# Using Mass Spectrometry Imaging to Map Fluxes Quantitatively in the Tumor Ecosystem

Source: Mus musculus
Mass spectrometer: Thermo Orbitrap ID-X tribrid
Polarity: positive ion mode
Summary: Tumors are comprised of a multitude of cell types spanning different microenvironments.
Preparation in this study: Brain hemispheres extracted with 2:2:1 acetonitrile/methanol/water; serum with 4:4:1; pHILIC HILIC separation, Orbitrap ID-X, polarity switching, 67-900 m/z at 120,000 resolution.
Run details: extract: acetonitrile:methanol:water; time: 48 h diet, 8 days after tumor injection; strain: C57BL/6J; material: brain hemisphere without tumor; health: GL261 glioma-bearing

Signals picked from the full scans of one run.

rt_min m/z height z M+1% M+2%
5.77 188.102 7.4e3 - - -
5.77 387.094 7.1e3 - - -
5.77 194.117 5.5e3 - - -
5.77 281.027 5.1e3 - - -
5.77 552.871 4.8e3 - - -
5.77 333.086 4.8e3 - - -
5.77 366.133 4.1e3 - - -
5.77 112.087 4.1e3 - - -
5.77 175.071 3.9e3 - - -
5.77 456.883 3.8e3 - - -
5.77 445.025 3.5e3 - - -
5.77 154.061 3.2e3 - - -
5.77 459.170 3.2e3 - - -
5.77 330.129 3.2e3 - - -
5.77 93.034 3.0e3 - - -
5.77 157.170 2.9e3 - - -
5.77 373.950 2.8e3 - - -
5.77 529.905 2.8e3 - - -
5.80 102.127 3.8e4 - - -
5.80 105.045 3.6e4 - - -
5.80 81.044 3.5e4 1 10 -
5.80 263.069 1.5e4 - - -
5.80 382.877 4.7e3 - - -
5.80 396.916 3.9e3 - - -
5.80 125.071 3.6e3 - - -
5.80 97.065 3.0e3 - - -
5.80 534.860 2.4e3 - - -
5.80 113.060 2.3e3 - - -
5.83 91.028 2.6e4 - - -
5.83 86.060 1.6e4 - - -
5.83 406.132 1.4e4 - - -
5.83 158.154 1.4e4 - - -
5.83 95.060 1.3e4 - - -
5.83 183.026 7.8e3 - - -
5.83 259.129 7.6e3 - - -
5.83 213.037 5.9e3 - - -
5.83 128.953 5.6e3 - - -
5.83 391.961 5.3e3 - - -
5.83 152.071 4.3e3 - - -
5.83 367.048 4.2e3 - - -
5.83 223.081 4.0e3 - - -
5.83 222.097 3.9e3 - - -
5.83 416.028 2.7e3 - - -
5.83 306.181 2.2e3 - - -
5.87 168.077 3.4e4 - - -
5.87 120.064 3.3e4 - - -
5.87 188.103 3.1e4 - - -
5.87 138.091 2.0e4 - - -
5.87 126.066 1.6e4 - - -
5.87 170.058 1.6e4 - - -
5.87 106.053 1.0e4 - - -
5.87 134.081 8.9e3 - - -
5.87 407.111 6.3e3 - - -
5.87 294.144 3.4e3 - - -
5.87 147.076 3.3e3 - - -
5.90 216.087 2.5e4 - - -
5.90 290.080 2.0e4 - - -
5.90 169.986 2.0e4 - - -
5.90 203.086 1.7e4 - - -
5.90 596.217 1.6e4 - - -
5.90 188.070 7.4e3 - - -
5.90 206.048 6.4e3 - - -
5.90 274.187 5.7e3 - - -
5.90 171.076 5.6e3 - - -
5.90 171.149 4.9e3 - - -
5.90 170.081 4.6e3 - - -
5.90 168.075 4.5e3 - - -
5.90 90.021 4.3e3 - - -
5.90 78.009 3.1e3 - - -
5.90 168.065 2.4e3 - - -
5.90 99.044 2.2e3 - - -
5.93 72.081 9.5e3 - - -
5.93 152.082 3.4e3 - - -
5.96 523.048 3.4e4 - - -
5.96 773.078 2.9e4 - - -
5.96 252.144 2.0e4 - - -
5.96 309.129 1.4e4 - - -
5.96 233.149 8.8e3 - - -
5.96 123.080 8.2e3 - - -
5.96 775.072 7.6e3 - - -
5.99 637.136 4.3e4 - - -
5.99 245.080 3.2e4 - - -
5.99 88.112 3.0e4 - - -
5.99 620.124 2.8e4 - - -
5.99 745.139 1.5e4 - - -
5.99 84.044 1.4e4 - - -
5.99 103.131 1.4e4 - - -
5.99 133.063 1.1e4 - - -
6.02 495.110 4.3e4 - - -
6.02 174.087 4.1e4 - - -
6.02 194.085 3.7e4 - - -
6.02 144.066 3.2e4 - - -
6.02 204.087 2.0e4 - - -
6.02 145.134 1.4e4 - - -
6.05 87.017 5.0e4 - - -
6.05 370.052 3.8e4 - - -
6.05 398.033 3.5e4 - - -
6.05 876.110 3.4e4 - - -
6.05 251.070 2.9e4 - - -
6.05 541.148 2.8e4 - - -
6.05 174.076 1.2e4 - - -
6.08 108.010 5.6e4 - - -
6.08 820.149 3.7e4 - - -
6.08 126.017 3.4e4 - - -
6.08 116.143 3.2e4 - - -
6.08 307.083 2.9e4 - - -
6.11 283.110 3.4e4 - - -
6.11 202.180 3.2e4 - - -
6.14 258.097 5.4e4 - - -
6.14 361.087 4.0e4 - - -
6.22 131.622 3.6e4 - - -
6.25 132.532 5.3e4 - - -
6.25 87.079 2.7e4 - - -
6.28 132.122 5.2e4 - - -
6.28 132.060 4.6e4 - - -
6.28 132.095 3.8e4 - - -
6.31 154.059 5.5e4 - - -
6.34 132.115 5.2e4 - - -
6.37 343.165 4.4e4 - - -
6.37 131.034 3.0e4 - - -
6.39 171.113 4.7e4 - - -
6.45 189.123 3.7e4 - - -
6.45 147.070 3.3e4 - - -
6.45 194.084 3.1e4 - - -
6.45 213.099 2.7e4 - - -
6.45 127.073 2.5e4 - - -
6.48 315.128 2.7e4 - - -
6.48 136.062 2.0e4 - - -
6.48 138.091 1.9e4 - - -
6.48 225.054 1.9e4 - - -
6.48 203.085 1.5e4 - - -
6.51 131.047 4.8e4 - - -
6.51 152.032 2.2e4 - - -
6.51 190.107 1.4e4 - - -
6.54 133.061 5.3e4 - - -
6.54 125.000 5.0e4 - - -
6.54 105.045 4.7e4 - - -
6.54 185.070 2.0e4 - - -
6.57 105.068 4.6e4 - - -
6.57 98.984 3.5e4 - - -
6.57 427.106 3.2e4 - - -
6.60 104.076 4.0e4 - - -
6.60 86.096 2.9e4 - - -
6.60 250.140 2.4e4 - - -
6.60 104.076 2.3e4 - - -
6.60 389.121 1.8e4 - - -
6.60 139.988 1.7e4 - - -
6.60 104.065 1.5e4 - - -
6.63 279.118 3.0e4 - - -
6.63 381.103 2.8e4 - - -
6.63 365.013 1.8e4 - - -
6.63 403.085 1.6e4 - - -
6.63 207.134 1.1e4 - - -
6.63 322.018 9.3e3 - - -
6.65 133.074 3.2e4 - - -
6.65 162.112 1.1e4 - - -
6.65 310.087 7.4e3 - - -
6.68 98.984 5.4e4 - - -
6.68 220.019 4.2e4 - - -
6.68 106.049 3.8e4 - - -
6.68 88.112 3.8e4 - - -
6.68 70.037 2.4e4 - - -
6.68 90.091 1.7e4 - - -
6.68 100.076 1.2e4 - - -
6.68 74.096 1.2e4 - - -
6.68 89.060 8.7e3 - - -
6.71 212.092 4.5e4 - - -
6.71 116.143 3.4e4 - - -
6.71 198.051 2.7e4 - - -
6.71 104.037 2.5e4 - - -
6.71 284.032 2.3e4 - - -
6.71 158.154 2.0e4 - - -
6.71 121.966 2.0e4 - - -
6.71 176.971 1.5e4 - - -
6.71 275.052 1.3e4 - - -
6.71 222.029 8.1e3 - - -
6.74 384.115 4.2e4 - - -
6.74 216.059 2.7e4 - - -
6.74 127.073 2.5e4 - - -
6.74 97.028 2.1e4 - - -
6.74 173.021 2.1e4 - - -
6.74 423.075 1.5e4 - - -
6.74 114.091 1.1e4 - - -
6.74 790.104 1.0e4 - - -
6.74 121.086 9.4e3 - - -
6.74 82.048 6.2e3 - - -
6.77 118.060 3.3e4 - - -
6.77 86.096 2.7e4 - - -
6.77 195.003 2.6e4 - - -
6.77 340.028 2.3e4 - - -
6.77 347.025 2.0e4 - - -
6.77 294.040 1.8e4 - - -
6.77 249.063 1.4e4 - - -
6.77 261.058 1.2e4 - - -
6.77 104.107 1.1e4 - - -
6.77 129.066 9.3e3 - - -
6.77 151.087 8.8e3 - - -
6.77 194.081 6.6e3 - - -
6.77 185.080 6.0e3 - - -
6.80 194.085 5.0e4 - - -
6.80 399.129 3.9e4 - - -
6.80 97.028 3.5e4 - - -
6.80 125.000 2.9e4 - - -
6.80 231.098 2.8e4 - - -
6.80 186.078 2.7e4 - - -
6.80 130.159 2.6e4 - - -
6.80 430.086 2.5e4 - - -
6.80 136.062 2.5e4 - - -
6.80 453.101 2.5e4 - - -
6.80 540.099 2.2e4 - - -
6.80 112.050 1.8e4 - - -
6.80 90.091 1.8e4 - - -
6.80 260.027 1.6e4 - - -
6.80 263.050 1.2e4 - - -
6.80 254.019 1.1e4 - - -
6.80 132.102 9.9e3 - - -
6.80 668.157 7.3e3 - - -
6.80 133.063 6.5e3 - - -
6.80 241.155 4.9e3 - - -
6.80 106.086 4.7e3 - - -
6.80 132.054 4.4e3 - - -
6.80 320.037 4.1e3 - - -
6.80 563.084 3.2e3 - - -
6.83 262.046 3.2e4 - - -
6.83 184.066 2.7e4 - - -
6.83 234.077 2.0e4 - - -
6.83 190.107 1.9e4 - - -
6.83 202.228 1.8e4 - - -
6.83 427.151 1.6e4 - - -
6.83 284.053 1.4e4 - - -
6.83 210.084 1.3e4 - - -
6.83 298.101 1.1e4 - - -
6.83 395.161 1.1e4 - - -
6.83 205.082 1.1e4 - - -
6.83 468.064 1.0e4 - - -
6.83 170.092 7.7e3 - - -
6.83 302.063 7.0e3 - - -
6.83 101.034 5.2e3 - - -
6.83 107.060 4.7e3 - - -
6.83 91.054 4.7e3 - - -
6.83 151.096 3.4e3 - - -
6.83 100.112 3.3e3 - - -
6.86 156.077 4.8e4 - - -
6.86 123.055 3.1e4 - - -
6.86 271.104 2.2e4 - - -
6.86 775.135 1.6e4 - - -
6.86 704.171 1.6e4 - - -
6.86 176.961 1.6e4 - - -
6.86 93.045 1.6e4 - - -
6.86 209.103 1.5e4 - - -
6.86 110.071 1.4e4 - - -
6.86 438.202 1.3e4 - - -
6.86 198.086 1.1e4 - - -
6.86 121.086 1.0e4 - - -
6.86 176.067 8.3e3 - - -
6.86 188.069 7.8e3 - - -
6.86 123.964 7.6e3 - - -
6.86 246.156 7.0e3 - - -
6.86 123.080 6.9e3 - - -
6.86 164.082 6.3e3 - - -
6.86 252.108 5.6e3 - - -
6.86 152.082 5.3e3 - - -
6.86 124.087 4.9e3 - - -
6.86 92.032 4.9e3 - - -
6.86 172.116 4.7e3 - - -
6.86 189.123 4.1e3 - - -
6.89 104.037 2.4e4 - - -
6.89 255.064 1.9e4 - - -
6.89 511.097 1.8e4 - - -
6.89 138.091 1.6e4 - - -
6.89 114.091 1.1e4 - - -
6.89 113.070 9.2e3 - - -
6.89 253.008 8.7e3 - - -
6.89 325.106 7.0e3 - - -
6.89 213.072 6.6e3 - - -
6.89 122.071 6.2e3 - - -
6.89 138.066 5.3e3 - - -
6.89 549.081 5.1e3 - - -
6.89 198.124 4.9e3 - - -
6.89 97.076 4.3e3 - - -
6.89 109.076 4.0e3 - - -
6.89 349.073 4.0e3 - - -
6.89 113.107 3.6e3 - - -
6.89 393.329 3.3e3 - - -
6.93 249.096 3.2e4 - - -
6.93 115.087 1.6e4 - - -
6.93 95.060 1.3e4 - - -
6.93 786.186 1.2e4 1 31 -
6.93 126.022 1.1e4 - - -
6.93 166.086 9.4e3 - - -
6.93 309.129 7.5e3 - - -
6.93 743.146 6.7e3 - - -
6.93 106.086 4.9e3 - - -
6.93 542.068 4.0e3 - - -
6.93 154.086 3.5e3 - - -
6.93 108.068 3.2e3 - - -
6.96 159.074 4.4e4 - - -
6.96 105.045 2.9e4 - - -
6.96 204.086 2.4e4 - - -
6.96 113.071 2.3e4 - - -
6.96 638.056 1.4e4 - - -
6.96 137.044 1.4e4 - - -
6.96 604.043 1.2e4 - - -
6.96 70.065 1.1e4 - - -
6.96 131.118 9.0e3 - - -
6.96 213.073 8.2e3 - - -
6.96 114.055 6.2e3 - - -
6.96 260.053 6.0e3 - - -
6.96 138.055 5.4e3 - - -
6.96 80.024 5.4e3 - - -
6.96 141.066 3.4e3 - - -
6.96 332.331 3.4e3 - - -
6.96 173.081 3.2e3 - - -
6.96 132.066 2.9e3 - - -
6.99 262.103 1.9e4 - - -
6.99 241.049 1.7e4 - - -
6.99 760.585 1.6e4 1 53 -
6.99 157.009 1.2e4 - - -
6.99 114.091 9.9e3 - - -
6.99 123.964 6.6e3 - - -
6.99 405.009 6.0e3 - - -
6.99 194.117 2.7e3 - - -
7.02 630.071 3.0e4 - - -
7.02 176.971 2.3e4 - - -
7.02 112.051 1.8e4 - - -
7.02 166.086 1.6e4 - - -
7.02 235.092 1.6e4 - - -
7.02 129.066 8.9e3 - - -
7.02 625.116 8.7e3 - - -
7.02 788.616 7.8e3 - - -
7.02 132.102 6.4e3 - - -
7.02 259.129 6.2e3 - - -
7.02 482.198 5.6e3 - - -
7.02 139.050 3.7e3 - - -
7.02 97.991 2.8e3 - - -
7.05 371.036 3.9e4 - - -
7.05 80.049 2.5e4 - - -
7.05 336.140 2.4e4 - - -
7.05 734.570 2.3e4 - - -
7.05 212.043 1.6e4 - - -
7.05 218.113 1.1e4 - - -
7.05 241.125 8.6e3 - - -
7.05 319.063 5.9e3 - - -
7.05 123.080 5.7e3 - - -
7.05 732.609 5.7e3 - - -
7.05 164.007 4.9e3 - - -
7.05 217.082 2.8e3 - - -
7.09 110.070 1.8e4 - - -
7.09 121.086 9.8e3 - - -
7.09 103.131 9.8e3 - - -
7.09 233.067 8.1e3 - - -
7.09 749.108 6.6e3 - - -
7.09 74.096 6.4e3 - - -
7.09 263.111 6.1e3 - - -
7.09 144.065 5.2e3 - - -
7.09 314.108 4.7e3 - - -
7.09 168.065 3.9e3 - - -
7.09 270.100 2.5e3 - - -
7.12 490.074 3.9e4 1 12 -
7.12 615.155 2.6e4 1 24 -
7.12 223.119 2.2e4 - - -
7.12 130.159 1.9e4 - - -
7.12 83.060 1.8e4 - - -
7.12 93.045 1.7e4 - - -
7.12 148.072 1.1e4 - - -
7.12 138.055 1.0e4 - - -
7.12 224.103 9.4e3 - - -
7.12 89.115 6.9e3 - - -
7.12 245.042 4.6e3 - - -
7.12 124.039 2.7e3 - - -
7.15 599.836 8.5e3 - - -
7.15 481.885 8.0e3 - - -
7.15 133.074 7.2e3 - - -
7.15 96.044 4.7e3 - - -
7.18 416.861 4.1e4 - - -
7.18 502.945 3.1e4 - - -
7.18 176.971 2.7e4 - - -
7.18 240.003 1.3e4 - - -
7.18 175.083 1.2e4 - - -
7.18 337.980 1.0e4 - - -
7.18 123.964 9.3e3 - - -
7.18 196.961 8.6e3 - - -
7.18 261.985 6.4e3 - - -
7.18 514.837 6.1e3 - - -
7.18 557.880 5.5e3 - - -
7.18 435.957 4.9e3 - - -
7.18 261.119 3.8e3 - - -
7.18 576.976 3.6e3 - - -
7.18 740.855 2.7e3 - - -
7.18 124.076 2.3e3 - - -
7.21 459.903 5.6e4 - - -
7.21 336.894 5.1e4 - - -
7.21 136.062 4.4e4 - - -
7.21 379.936 3.8e4 - - -
7.21 164.008 3.2e4 - - -
7.21 215.103 1.9e4 - - -
7.21 232.126 1.5e4 - - -
7.21 424.065 1.3e4 - - -
7.21 305.028 1.2e4 - - -
7.21 710.075 9.3e3 - - -
